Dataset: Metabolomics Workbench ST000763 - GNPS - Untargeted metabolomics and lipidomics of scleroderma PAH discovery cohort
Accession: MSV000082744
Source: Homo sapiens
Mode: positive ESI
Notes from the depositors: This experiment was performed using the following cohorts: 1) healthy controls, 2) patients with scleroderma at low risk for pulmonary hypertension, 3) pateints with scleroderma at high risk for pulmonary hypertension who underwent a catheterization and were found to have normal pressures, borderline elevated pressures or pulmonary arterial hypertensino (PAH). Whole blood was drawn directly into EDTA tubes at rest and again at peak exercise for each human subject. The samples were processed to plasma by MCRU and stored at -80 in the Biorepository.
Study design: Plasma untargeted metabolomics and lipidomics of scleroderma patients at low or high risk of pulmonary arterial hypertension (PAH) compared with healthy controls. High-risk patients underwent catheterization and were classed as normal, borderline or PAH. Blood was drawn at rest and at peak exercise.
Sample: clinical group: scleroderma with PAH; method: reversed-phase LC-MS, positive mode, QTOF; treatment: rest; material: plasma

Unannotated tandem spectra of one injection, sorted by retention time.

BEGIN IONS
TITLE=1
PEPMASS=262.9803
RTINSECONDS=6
83.001 12
100.118 8
101.008 29
101.952 13
101.963 3
104.991 37
128.952 1
143.028 18
143.053 34
159.069 6
162.009 10
162.019 4
174.893 7
179.050 13
180.973 7
203.026 5
203.043 5
203.077 22
203.111 27
204.951 10
218.890 10
218.933 3
262.981 100
END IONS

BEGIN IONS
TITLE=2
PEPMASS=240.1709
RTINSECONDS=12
84.079 7
85.037 50
98.973 4
127.081 100
149.017 6
155.112 4
157.966 3
164.071 3
180.969 15
195.115 6
198.079 16
198.117 10
223.107 6
END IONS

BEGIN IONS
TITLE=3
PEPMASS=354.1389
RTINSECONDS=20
59.049 6
131.028 100
189.067 10
247.107 35
265.117 4
317.043 3
337.097 13
END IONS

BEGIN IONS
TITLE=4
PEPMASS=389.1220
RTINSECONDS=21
82.944 12
88.113 5
96.924 7
98.920 4
104.992 13
112.897 18
114.892 3
136.941 6
164.990 9
166.950 16
178.117 4
185.098 22
186.992 4
191.043 13
225.030 5
225.109 3
227.856 8
246.904 10
246.953 27
248.903 3
269.005 27
270.791 20
271.119 7
272.793 20
291.042 12
302.122 11
306.907 9
306.943 5
307.012 100
307.070 7
329.060 6
329.079 9
330.847 6
344.969 4
372.231 47
372.255 16
END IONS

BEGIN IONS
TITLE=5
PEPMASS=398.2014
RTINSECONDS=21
115.044 13
131.030 14
131.037 23
136.004 29
140.065 10
150.979 38
151.980 23
156.041 38
174.004 22
176.014 32
176.066 22
186.997 20
189.074 17
216.835 24
224.128 12
234.076 31
300.019 21
309.209 22
315.971 15
315.985 100
316.053 87
316.071 15
320.139 15
337.960 49
338.000 83
338.033 34
338.044 75
338.121 23
338.146 23
345.079 64
356.940 46
357.120 15
360.103 39
362.112 70
362.129 47
363.130 16
END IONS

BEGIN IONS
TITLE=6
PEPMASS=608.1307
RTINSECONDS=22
112.894 8
114.894 11
136.941 13
220.942 6
234.922 7
262.926 9
276.897 6
278.899 18
279.898 12
284.967 16
285.974 6
291.044 6
292.029 10
292.881 7
294.874 6
300.949 11
307.013 6
309.111 7
316.919 10
360.952 11
361.967 17
398.916 6
427.930 9
442.894 6
443.900 19
448.987 7
456.887 6
507.089 7
508.927 7
509.934 7
509.975 12
524.907 9
525.905 13
525.972 9
554.844 6
608.134 100
END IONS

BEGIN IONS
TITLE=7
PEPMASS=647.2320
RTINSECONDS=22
136.940 15
220.944 22
275.066 25
284.975 31
286.977 16
291.035 50
300.939 12
300.952 24
302.941 31
307.011 100
308.010 19
309.009 46
318.918 14
380.938 14
384.936 15
400.919 15
455.056 15
462.947 11
464.940 25
466.947 34
466.994 14
472.853 11
482.920 42
483.088 19
483.109 13
486.987 17
543.108 46
548.941 20
548.997 20
559.082 11
564.915 28
611.205 22
615.236 17
629.200 38
629.222 12
647.236 96
END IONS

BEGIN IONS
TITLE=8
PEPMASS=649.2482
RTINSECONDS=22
112.896 3
218.942 3
231.114 2
275.072 3
291.036 10
292.043 2
299.138 24
300.148 2
301.112 6
307.013 63
308.015 5
309.007 8
314.985 2
319.127 6
359.193 3
380.946 3
387.105 4
389.015 3
419.139 3
429.156 4
429.179 2
469.090 3
471.013 2
473.196 2
485.051 24
513.209 5
531.220 5
559.073 3
559.097 4
567.123 3
571.210 2
575.065 12
631.227 6
631.247 2
649.249 100
END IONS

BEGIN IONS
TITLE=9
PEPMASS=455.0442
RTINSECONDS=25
275.063 7
290.909 5
291.040 100
307.016 3
373.045 15
455.044 75
END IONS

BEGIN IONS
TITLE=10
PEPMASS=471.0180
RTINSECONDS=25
291.041 11
307.014 100
389.019 8
471.020 44
END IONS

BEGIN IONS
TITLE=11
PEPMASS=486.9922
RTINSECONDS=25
291.044 3
307.013 100
389.015 13
404.989 4
486.992 47
END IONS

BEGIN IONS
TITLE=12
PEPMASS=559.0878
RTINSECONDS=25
291.040 12
307.013 78
499.143 2
559.089 100
END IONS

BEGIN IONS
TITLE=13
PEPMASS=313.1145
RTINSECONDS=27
91.056 12
105.032 1
129.054 1
149.023 13
155.088 1
185.095 1
203.135 1
205.085 2
214.838 2
215.126 13
231.101 10
253.083 11
254.083 4
269.110 1
277.216 1
278.176 1
295.220 5
313.116 100
END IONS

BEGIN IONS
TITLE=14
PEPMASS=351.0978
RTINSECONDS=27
238.152 2
239.031 3
252.135 3
252.923 2
268.114 2
268.988 4
269.046 5
291.040 61
298.186 3
333.171 4
333.208 4
334.200 6
351.100 100
END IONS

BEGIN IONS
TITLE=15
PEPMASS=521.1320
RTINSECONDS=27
291.038 100
521.132 23
END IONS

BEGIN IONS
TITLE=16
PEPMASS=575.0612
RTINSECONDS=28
100.112 5
294.924 4
307.013 66
419.029 2
425.129 12
425.139 11
425.148 5
452.892 7
468.942 3
531.063 8
575.064 100
END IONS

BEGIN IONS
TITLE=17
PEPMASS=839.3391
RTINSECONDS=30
425.135 41
453.167 100
839.338 16
END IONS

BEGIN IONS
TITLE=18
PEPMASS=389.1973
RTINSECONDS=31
69.038 6
78.047 7
79.058 8
83.048 3
88.114 5
93.072 8
98.985 3
105.070 100
106.074 63
107.080 25
119.052 4
121.065 16
122.067 8
129.058 4
177.096 9
223.047 8
239.036 10
269.049 47
272.957 6
283.112 9
307.020 18
329.062 40
329.075 90
329.109 40
353.243 10
371.194 30
371.238 7
END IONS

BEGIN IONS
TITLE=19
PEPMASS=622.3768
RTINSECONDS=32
208.089 3
208.137 14
208.169 6
208.181 10
219.175 94
387.181 14
404.220 11
415.217 5
437.195 28
560.118 5
560.167 7
622.377 100
END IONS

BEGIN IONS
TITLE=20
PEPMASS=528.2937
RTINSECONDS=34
114.093 10
119.087 39
133.086 5
135.082 12
281.138 8
327.198 9
334.063 3
397.207 5
415.210 98
454.166 4
468.137 17
493.318 5
493.371 5
528.294 100
END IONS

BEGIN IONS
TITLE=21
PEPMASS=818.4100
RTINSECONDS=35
119.086 10
281.139 5
387.180 25
404.206 15
415.212 100
432.238 49
818.407 25
END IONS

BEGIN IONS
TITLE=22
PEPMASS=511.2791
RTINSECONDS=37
97.077 100
278.140 3
432.349 12
437.198 43
453.164 90
END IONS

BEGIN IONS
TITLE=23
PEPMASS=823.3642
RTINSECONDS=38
409.162 12
437.193 100
823.367 34
END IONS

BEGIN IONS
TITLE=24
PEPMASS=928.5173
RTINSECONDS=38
415.211 5
513.179 12
514.183 13
514.316 100
868.366 4
END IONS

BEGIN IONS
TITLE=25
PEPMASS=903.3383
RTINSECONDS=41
453.159 14
489.135 89
867.358 28
903.336 100
END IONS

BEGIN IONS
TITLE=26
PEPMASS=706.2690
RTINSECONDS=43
119.085 6
129.069 2
158.977 8
219.176 2
275.038 52
281.139 3
290.265 4
291.270 3
292.065 7
292.229 2
415.208 18
438.204 2
453.176 2
706.268 100
END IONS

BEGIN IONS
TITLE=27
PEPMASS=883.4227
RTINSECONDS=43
415.211 3
437.193 70
453.167 27
454.166 3
455.160 5
467.181 4
468.146 5
468.182 8
468.285 4
469.187 100
469.218 74
469.286 4
514.316 15
515.315 19
END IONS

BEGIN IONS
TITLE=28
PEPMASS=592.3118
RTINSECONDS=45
83.088 1
100.114 5
178.124 1
331.132 1
387.190 3
395.104 4
415.209 1
433.157 3
451.163 19
493.212 13
512.417 1
592.315 100
END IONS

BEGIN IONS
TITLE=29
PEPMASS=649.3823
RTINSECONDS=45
235.180 100
416.215 3
437.194 8
438.198 4
453.178 10
514.323 7
649.382 18
END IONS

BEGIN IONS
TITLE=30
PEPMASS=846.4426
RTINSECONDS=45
119.086 10
135.081 3
281.139 9
415.211 100
432.238 26
846.441 12
END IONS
